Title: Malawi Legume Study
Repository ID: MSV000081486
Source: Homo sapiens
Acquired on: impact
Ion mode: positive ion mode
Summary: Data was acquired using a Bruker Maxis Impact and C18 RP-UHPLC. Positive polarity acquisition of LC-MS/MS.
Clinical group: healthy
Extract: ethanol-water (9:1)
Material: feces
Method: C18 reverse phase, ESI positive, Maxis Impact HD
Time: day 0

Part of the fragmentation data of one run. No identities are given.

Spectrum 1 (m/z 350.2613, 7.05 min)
95.087: I = 10, 112.028: I = 13, 149.011: I = 15, 239.240: I = 26, 295.196: I = 13, 313.282: I = 12, 331.205: I = 28, 332.298: I = 10, 333.135: I = 10, 350.261: I = 100

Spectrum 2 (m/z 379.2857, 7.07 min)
125.849: I = 100, 235.131: I = 71, 338.679: I = 94, 341.947: I = 56, 343.205: I = 82, 356.248: I = 50, 361.221: I = 100, 363.173: I = 47

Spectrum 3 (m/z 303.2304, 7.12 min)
83.085: I = 20, 91.058: I = 13, 121.100: I = 9, 133.104: I = 9, 155.976: I = 8, 177.169: I = 12, 179.945: I = 9, 209.165: I = 10, 282.173: I = 11, 303.231: I = 100

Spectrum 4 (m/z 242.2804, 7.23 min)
85.099: I = 14, 124.034: I = 7, 145.017: I = 8, 162.114: I = 5, 174.999: I = 6, 184.976: I = 5, 242.284: I = 100

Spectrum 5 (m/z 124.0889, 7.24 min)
83.060: I = 3, 107.063: I = 4, 124.088: I = 100

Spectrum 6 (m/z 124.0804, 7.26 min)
84.955: I = 100

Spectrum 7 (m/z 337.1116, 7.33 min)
83.085: I = 56, 134.925: I = 51, 139.103: I = 76, 147.008: I = 100, 182.899: I = 66, 277.210: I = 63, 296.138: I = 59, 307.264: I = 63, 334.325: I = 61, 335.185: I = 66

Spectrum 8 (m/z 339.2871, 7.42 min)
81.069: I = 5, 85.103: I = 4, 97.101: I = 4, 158.047: I = 5, 198.978: I = 4, 223.205: I = 5, 337.066: I = 10, 337.105: I = 82, 337.275: I = 26, 339.284: I = 100

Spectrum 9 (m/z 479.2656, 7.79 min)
117.092: I = 8, 133.970: I = 8, 152.960: I = 9, 217.108: I = 8, 262.857: I = 10, 310.839: I = 8, 367.011: I = 8, 410.760: I = 11, 477.438: I = 9, 479.266: I = 100

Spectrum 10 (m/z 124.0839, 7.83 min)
83.060: I = 3, 104.960: I = 1, 108.082: I = 1, 124.087: I = 100

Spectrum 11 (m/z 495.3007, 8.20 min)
87.049: I = 10, 162.911: I = 6, 173.060: I = 5, 184.890: I = 6, 188.108: I = 11, 252.092: I = 7, 309.964: I = 5, 384.228: I = 10, 404.743: I = 9, 495.298: I = 100

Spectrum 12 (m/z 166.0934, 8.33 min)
84.044: I = 5, 107.061: I = 8, 120.078: I = 5, 123.087: I = 5, 124.064: I = 5, 124.088: I = 100, 125.052: I = 5, 125.073: I = 8, 125.089: I = 5, 149.071: I = 5

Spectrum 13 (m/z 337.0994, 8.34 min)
97.104: I = 75, 125.131: I = 52, 126.092: I = 64, 169.027: I = 57, 178.171: I = 75, 221.120: I = 93, 263.150: I = 68, 264.277: I = 75, 321.307: I = 100, 335.173: I = 52

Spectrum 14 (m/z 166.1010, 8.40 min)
83.061: I = 5, 104.058: I = 7, 120.076: I = 8, 121.973: I = 7, 124.088: I = 100, 125.087: I = 6, 148.090: I = 13

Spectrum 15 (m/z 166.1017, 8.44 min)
83.060: I = 5, 84.046: I = 7, 108.989: I = 6, 120.080: I = 13, 121.085: I = 6, 122.095: I = 6, 124.087: I = 100, 125.076: I = 18, 148.086: I = 7, 150.070: I = 6

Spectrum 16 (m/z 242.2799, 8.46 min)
87.045: I = 5, 116.970: I = 5, 183.076: I = 5, 210.069: I = 8, 242.283: I = 100

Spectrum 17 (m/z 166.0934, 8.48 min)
82.067: I = 6, 85.051: I = 7, 107.055: I = 6, 124.087: I = 100, 124.118: I = 8, 125.072: I = 16, 126.091: I = 9, 138.103: I = 6, 148.088: I = 8, 149.083: I = 10

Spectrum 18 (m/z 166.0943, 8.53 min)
83.066: I = 11, 84.043: I = 21, 85.039: I = 7, 94.065: I = 7, 124.087: I = 100, 125.085: I = 17, 126.051: I = 7, 137.072: I = 10, 146.978: I = 7, 149.061: I = 9

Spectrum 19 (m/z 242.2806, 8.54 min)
85.098: I = 86, 118.062: I = 55, 151.122: I = 72, 167.034: I = 86, 184.890: I = 69, 219.982: I = 62, 225.151: I = 100

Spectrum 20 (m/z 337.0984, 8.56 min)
83.087: I = 67, 153.057: I = 90, 185.182: I = 83, 203.057: I = 70, 232.885: I = 80, 279.155: I = 73, 289.178: I = 100, 302.803: I = 93, 321.332: I = 97

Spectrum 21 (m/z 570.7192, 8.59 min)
81.031: I = 15, 90.967: I = 9, 175.132: I = 9, 186.123: I = 13, 284.292: I = 8, 310.830: I = 8, 336.933: I = 9, 495.400: I = 8, 568.556: I = 11, 570.720: I = 100

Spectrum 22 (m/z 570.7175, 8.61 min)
117.085: I = 13, 145.104: I = 9, 155.071: I = 8, 164.008: I = 7, 273.696: I = 14, 300.290: I = 9, 346.794: I = 7, 505.325: I = 7, 568.585: I = 7, 570.720: I = 100

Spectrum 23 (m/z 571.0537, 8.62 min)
87.046: I = 6, 118.093: I = 4, 175.137: I = 3, 184.890: I = 4, 186.127: I = 6, 288.991: I = 4, 513.880: I = 4, 568.587: I = 5, 569.435: I = 4, 571.054: I = 100

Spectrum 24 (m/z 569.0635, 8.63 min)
90.978: I = 100, 157.102: I = 66, 221.231: I = 76, 247.821: I = 80, 291.218: I = 64, 310.322: I = 64, 380.254: I = 72, 381.250: I = 64, 487.335: I = 68, 501.439: I = 70

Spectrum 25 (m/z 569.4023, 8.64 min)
186.130: I = 30, 226.948: I = 32, 233.167: I = 39, 282.280: I = 100, 311.310: I = 39, 313.192: I = 35, 504.360: I = 34, 550.547: I = 31, 565.430: I = 39, 566.577: I = 31

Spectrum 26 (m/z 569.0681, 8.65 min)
157.121: I = 100, 163.153: I = 50, 200.957: I = 49, 233.168: I = 65, 310.312: I = 100, 352.803: I = 57, 424.727: I = 67, 566.542: I = 99, 566.583: I = 62, 567.360: I = 47

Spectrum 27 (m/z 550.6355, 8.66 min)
117.091: I = 4, 141.125: I = 4, 190.901: I = 5, 253.251: I = 3, 298.348: I = 13, 299.259: I = 8, 547.522: I = 8, 548.458: I = 4, 548.517: I = 7, 550.630: I = 100

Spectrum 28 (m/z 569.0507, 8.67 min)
80.949: I = 53, 81.031: I = 38, 158.108: I = 41, 211.263: I = 49, 215.150: I = 80, 254.254: I = 49, 282.284: I = 49, 310.317: I = 100, 360.154: I = 37, 566.559: I = 51

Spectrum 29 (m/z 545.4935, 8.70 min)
97.065: I = 2, 211.047: I = 2, 214.139: I = 2, 244.172: I = 2, 278.099: I = 2, 298.343: I = 3, 308.908: I = 2, 430.836: I = 2, 542.563: I = 2, 545.491: I = 100

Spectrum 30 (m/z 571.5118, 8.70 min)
217.925: I = 26, 282.276: I = 27, 313.337: I = 20, 347.264: I = 21, 467.365: I = 19, 475.300: I = 20, 553.490: I = 23, 568.595: I = 24, 568.871: I = 20, 571.511: I = 100

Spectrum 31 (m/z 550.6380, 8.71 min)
296.331: I = 32, 298.349: I = 49, 299.256: I = 29, 299.353: I = 13, 433.176: I = 17, 461.313: I = 16, 547.500: I = 100, 547.554: I = 19, 548.048: I = 14, 548.522: I = 16

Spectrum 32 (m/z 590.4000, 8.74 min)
236.239: I = 11, 264.269: I = 20, 284.815: I = 8, 352.808: I = 8, 576.566: I = 28, 587.497: I = 9, 587.548: I = 100, 588.384: I = 13, 588.552: I = 47, 590.401: I = 61

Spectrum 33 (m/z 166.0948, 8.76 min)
95.052: I = 4, 109.075: I = 4, 121.072: I = 4, 124.087: I = 67, 125.084: I = 16, 125.106: I = 4, 131.054: I = 5, 138.113: I = 5, 148.088: I = 9, 166.098: I = 100

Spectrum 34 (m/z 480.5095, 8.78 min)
89.059: I = 10, 162.109: I = 7, 184.888: I = 6, 203.057: I = 6, 276.037: I = 8, 296.078: I = 7, 352.793: I = 7, 372.891: I = 7, 464.455: I = 7, 480.513: I = 100

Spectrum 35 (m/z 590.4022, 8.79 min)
175.133: I = 5, 236.239: I = 12, 264.269: I = 12, 282.280: I = 9, 310.317: I = 6, 576.566: I = 23, 587.551: I = 82, 588.554: I = 36, 588.881: I = 5, 590.402: I = 100

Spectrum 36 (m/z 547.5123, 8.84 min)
97.099: I = 38, 123.041: I = 36, 152.086: I = 36, 263.071: I = 38, 298.236: I = 37, 298.351: I = 69, 299.346: I = 79, 332.026: I = 35, 545.363: I = 39, 545.489: I = 100

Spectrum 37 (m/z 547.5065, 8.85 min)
93.070: I = 14, 139.156: I = 15, 167.149: I = 14, 184.889: I = 18, 296.332: I = 16, 298.346: I = 42, 545.368: I = 14, 545.400: I = 17, 545.496: I = 46, 547.504: I = 100

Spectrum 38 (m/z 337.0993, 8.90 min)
151.968: I = 54, 184.889: I = 49, 197.081: I = 44, 198.191: I = 100, 200.950: I = 59, 209.121: I = 56, 241.233: I = 62, 290.027: I = 54, 319.192: I = 69, 331.982: I = 90

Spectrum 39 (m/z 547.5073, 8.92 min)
84.088: I = 6, 95.080: I = 5, 155.178: I = 6, 224.228: I = 5, 298.346: I = 13, 533.526: I = 7, 534.552: I = 7, 544.448: I = 6, 545.503: I = 9, 547.507: I = 100

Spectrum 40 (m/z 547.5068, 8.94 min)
185.889: I = 4, 200.119: I = 5, 296.335: I = 5, 298.349: I = 14, 378.951: I = 5, 438.677: I = 4, 510.298: I = 4, 545.248: I = 5, 545.489: I = 5, 547.506: I = 100

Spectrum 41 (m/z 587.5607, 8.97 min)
99.078: I = 64, 109.077: I = 67, 146.112: I = 71, 240.126: I = 71, 250.865: I = 100, 265.252: I = 79, 383.145: I = 69, 448.905: I = 98, 584.562: I = 86, 585.272: I = 86

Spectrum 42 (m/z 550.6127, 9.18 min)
93.069: I = 23, 133.117: I = 14, 181.204: I = 15, 284.291: I = 16, 298.348: I = 100, 395.861: I = 18, 533.530: I = 17, 547.336: I = 16, 547.555: I = 18, 548.357: I = 18

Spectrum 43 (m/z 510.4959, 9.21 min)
80.949: I = 16, 175.954: I = 18, 236.237: I = 50, 248.246: I = 16, 264.269: I = 68, 265.274: I = 23, 282.278: I = 25, 462.453: I = 14, 492.479: I = 100, 493.481: I = 34

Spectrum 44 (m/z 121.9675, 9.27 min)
82.067: I = 10, 121.968: I = 100

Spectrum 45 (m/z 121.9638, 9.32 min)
121.065: I = 41, 121.965: I = 100, 122.061: I = 36, 122.095: I = 29

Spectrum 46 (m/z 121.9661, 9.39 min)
82.064: I = 11, 121.966: I = 100

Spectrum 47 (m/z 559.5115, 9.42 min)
90.976: I = 13, 158.965: I = 15, 190.021: I = 7, 191.012: I = 7, 226.950: I = 31, 311.302: I = 7, 352.794: I = 8, 555.836: I = 7, 556.442: I = 7, 559.517: I = 100

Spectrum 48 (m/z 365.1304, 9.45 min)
79.056: I = 9, 90.976: I = 14, 122.102: I = 7, 158.967: I = 8, 192.124: I = 9, 223.094: I = 8, 226.915: I = 7, 233.028: I = 7, 363.180: I = 16, 365.131: I = 100

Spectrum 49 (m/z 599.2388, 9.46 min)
146.915: I = 38, 162.901: I = 38, 190.017: I = 23, 230.897: I = 32, 232.910: I = 100, 532.275: I = 28, 549.263: I = 28, 596.386: I = 55, 596.588: I = 41, 599.241: I = 24

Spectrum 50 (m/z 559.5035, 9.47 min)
190.894: I = 10, 253.003: I = 10, 259.044: I = 9, 262.262: I = 11, 284.819: I = 9, 422.940: I = 9, 516.454: I = 9, 544.426: I = 9, 557.529: I = 10, 559.509: I = 100

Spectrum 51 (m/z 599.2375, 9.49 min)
87.041: I = 39, 146.911: I = 61, 162.907: I = 62, 198.990: I = 31, 230.894: I = 100, 232.908: I = 83, 237.111: I = 30, 531.272: I = 43, 549.264: I = 87, 584.569: I = 33

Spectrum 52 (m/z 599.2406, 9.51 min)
146.916: I = 100, 158.964: I = 32, 166.924: I = 32, 184.890: I = 54, 195.974: I = 33, 232.903: I = 44, 312.294: I = 42, 434.266: I = 35, 596.356: I = 47, 599.232: I = 76

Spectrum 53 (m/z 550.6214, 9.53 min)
90.976: I = 3, 226.953: I = 2, 296.330: I = 2, 297.345: I = 3, 298.347: I = 8, 346.063: I = 2, 373.225: I = 1, 453.181: I = 1, 547.879: I = 1, 550.627: I = 100

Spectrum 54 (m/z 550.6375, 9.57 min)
217.103: I = 19, 255.274: I = 27, 296.334: I = 25, 298.350: I = 100, 299.350: I = 33, 325.132: I = 19, 447.319: I = 27, 490.134: I = 19, 509.378: I = 22, 547.365: I = 24

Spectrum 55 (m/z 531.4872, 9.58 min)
90.976: I = 7, 158.964: I = 3, 174.139: I = 1, 191.905: I = 2, 226.952: I = 21, 339.199: I = 2, 465.249: I = 1, 529.175: I = 1, 529.538: I = 2, 531.485: I = 100

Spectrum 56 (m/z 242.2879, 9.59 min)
85.104: I = 8, 86.106: I = 8, 90.981: I = 7, 97.103: I = 6, 107.959: I = 6, 135.094: I = 6, 175.035: I = 6, 189.105: I = 6, 213.982: I = 6, 242.285: I = 100

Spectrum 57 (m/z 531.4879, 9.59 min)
90.977: I = 5, 158.966: I = 7, 200.953: I = 2, 213.879: I = 2, 226.952: I = 21, 284.257: I = 2, 335.236: I = 1, 421.335: I = 2, 529.544: I = 2, 531.487: I = 100

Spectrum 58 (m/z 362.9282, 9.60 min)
90.976: I = 100, 158.802: I = 9, 158.962: I = 25, 194.976: I = 7, 226.948: I = 68, 243.063: I = 8, 318.895: I = 9, 361.096: I = 8, 361.149: I = 29, 361.202: I = 8

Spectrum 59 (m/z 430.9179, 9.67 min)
80.943: I = 7, 90.978: I = 25, 135.090: I = 7, 158.963: I = 21, 226.951: I = 100, 271.301: I = 8, 294.934: I = 8, 365.031: I = 8, 429.281: I = 22, 429.316: I = 18

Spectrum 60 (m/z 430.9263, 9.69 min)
90.976: I = 24, 158.966: I = 32, 191.021: I = 8, 226.951: I = 100, 293.132: I = 8, 362.760: I = 8, 428.309: I = 21, 429.278: I = 25, 429.321: I = 34, 429.375: I = 11

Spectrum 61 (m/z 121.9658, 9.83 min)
93.049: I = 5, 95.060: I = 3, 121.965: I = 100

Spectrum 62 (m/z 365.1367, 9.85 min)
90.978: I = 53, 158.964: I = 87, 176.050: I = 10, 226.950: I = 58, 250.126: I = 8, 320.859: I = 10, 363.194: I = 10, 363.218: I = 13, 363.291: I = 20, 365.141: I = 100

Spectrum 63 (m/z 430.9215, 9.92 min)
90.978: I = 60, 158.965: I = 45, 226.951: I = 100, 295.954: I = 14, 364.960: I = 15, 391.111: I = 9, 428.216: I = 11, 428.321: I = 9, 429.282: I = 39, 429.312: I = 19

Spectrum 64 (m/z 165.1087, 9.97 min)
84.043: I = 10, 107.064: I = 17, 120.081: I = 14, 123.065: I = 10, 124.086: I = 100, 125.069: I = 9, 125.083: I = 10, 135.091: I = 9, 136.090: I = 8, 148.090: I = 23

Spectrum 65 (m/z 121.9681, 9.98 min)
120.990: I = 3, 121.966: I = 100, 122.068: I = 9, 122.095: I = 21

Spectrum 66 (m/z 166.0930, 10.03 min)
82.065: I = 6, 84.044: I = 14, 84.078: I = 4, 107.058: I = 5, 123.093: I = 5, 124.055: I = 6, 124.086: I = 100, 125.072: I = 8, 125.084: I = 10, 148.088: I = 9

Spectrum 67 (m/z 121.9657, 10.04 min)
83.059: I = 5, 90.934: I = 5, 98.955: I = 4, 105.072: I = 7, 121.966: I = 100

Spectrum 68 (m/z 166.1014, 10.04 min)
107.060: I = 6, 124.058: I = 5, 124.086: I = 96, 125.084: I = 10, 166.098: I = 100

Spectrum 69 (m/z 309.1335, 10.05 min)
110.080: I = 6, 165.147: I = 7, 175.015: I = 5, 204.033: I = 7, 226.917: I = 5, 226.953: I = 7, 243.108: I = 5, 251.123: I = 9, 307.149: I = 12, 309.131: I = 100

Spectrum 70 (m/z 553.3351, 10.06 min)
298.346: I = 10, 550.631: I = 100, 551.632: I = 51

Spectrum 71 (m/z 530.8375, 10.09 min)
158.929: I = 10, 158.964: I = 14, 201.013: I = 9, 209.072: I = 8, 226.950: I = 100, 251.177: I = 8, 262.063: I = 9, 386.969: I = 10, 436.943: I = 16, 474.411: I = 8

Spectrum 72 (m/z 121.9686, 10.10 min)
98.927: I = 7, 103.098: I = 8, 121.966: I = 100

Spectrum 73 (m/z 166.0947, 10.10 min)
80.951: I = 8, 107.061: I = 6, 115.059: I = 14, 120.082: I = 8, 122.082: I = 8, 123.111: I = 7, 124.086: I = 100, 125.079: I = 23, 148.086: I = 21, 153.075: I = 9

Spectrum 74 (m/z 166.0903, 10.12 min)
83.061: I = 5, 107.057: I = 4, 116.990: I = 5, 123.081: I = 5, 124.086: I = 100, 125.082: I = 13, 126.071: I = 8, 147.091: I = 8, 148.080: I = 5, 149.068: I = 5

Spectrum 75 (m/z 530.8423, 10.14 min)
88.048: I = 6, 90.973: I = 23, 158.963: I = 32, 165.091: I = 7, 226.952: I = 100, 227.972: I = 6, 287.099: I = 6, 300.954: I = 9, 358.966: I = 6, 529.099: I = 7

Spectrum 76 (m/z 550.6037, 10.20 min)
90.979: I = 20, 107.962: I = 18, 205.046: I = 16, 226.953: I = 16, 264.272: I = 18, 295.324: I = 14, 296.327: I = 22, 298.347: I = 100, 390.204: I = 16, 548.562: I = 20

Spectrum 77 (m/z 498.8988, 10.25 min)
90.976: I = 39, 103.014: I = 9, 140.072: I = 9, 158.964: I = 34, 226.952: I = 100, 283.018: I = 9, 294.939: I = 9, 362.925: I = 12, 430.911: I = 9, 453.826: I = 9

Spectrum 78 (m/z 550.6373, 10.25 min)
151.821: I = 1, 226.958: I = 2, 232.999: I = 1, 247.006: I = 1, 256.265: I = 1, 296.335: I = 3, 298.348: I = 10, 299.344: I = 2, 412.945: I = 2, 550.629: I = 100

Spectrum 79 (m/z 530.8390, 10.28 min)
80.948: I = 5, 90.975: I = 13, 152.977: I = 5, 158.964: I = 18, 226.918: I = 7, 226.951: I = 100, 362.929: I = 7, 387.266: I = 8, 436.939: I = 11, 528.277: I = 5

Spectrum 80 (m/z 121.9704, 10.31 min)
80.938: I = 100

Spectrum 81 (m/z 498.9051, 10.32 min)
87.047: I = 26, 90.976: I = 46, 158.965: I = 35, 194.996: I = 8, 213.980: I = 7, 226.950: I = 100, 295.159: I = 7, 362.928: I = 17, 430.970: I = 8, 496.320: I = 8

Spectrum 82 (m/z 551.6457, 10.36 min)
179.027: I = 13, 181.087: I = 11, 226.951: I = 21, 296.341: I = 17, 298.345: I = 100, 299.267: I = 18, 299.359: I = 14, 374.696: I = 13, 395.362: I = 12, 483.001: I = 15

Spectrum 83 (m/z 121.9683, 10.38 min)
121.941: I = 17, 121.966: I = 100, 122.071: I = 32, 122.097: I = 51

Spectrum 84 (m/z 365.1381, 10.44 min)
90.977: I = 100, 158.964: I = 64, 160.965: I = 12, 170.956: I = 7, 226.910: I = 8, 226.953: I = 44, 297.064: I = 9, 313.918: I = 8, 324.287: I = 9, 365.135: I = 72

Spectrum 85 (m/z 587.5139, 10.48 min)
80.953: I = 66, 99.041: I = 62, 126.030: I = 66, 218.923: I = 72, 245.081: I = 66, 253.920: I = 70, 303.994: I = 92, 317.001: I = 84, 542.899: I = 70, 584.329: I = 100

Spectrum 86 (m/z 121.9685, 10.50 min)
83.061: I = 7, 108.071: I = 8, 116.078: I = 9, 121.966: I = 100

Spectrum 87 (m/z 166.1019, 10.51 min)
83.060: I = 4, 96.068: I = 4, 124.087: I = 100, 125.071: I = 4, 125.088: I = 10, 151.004: I = 10

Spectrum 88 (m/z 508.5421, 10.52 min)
87.049: I = 10, 172.000: I = 12, 172.980: I = 9, 226.951: I = 10, 281.303: I = 9, 471.001: I = 9, 505.016: I = 13, 506.353: I = 9, 506.535: I = 12, 508.539: I = 100
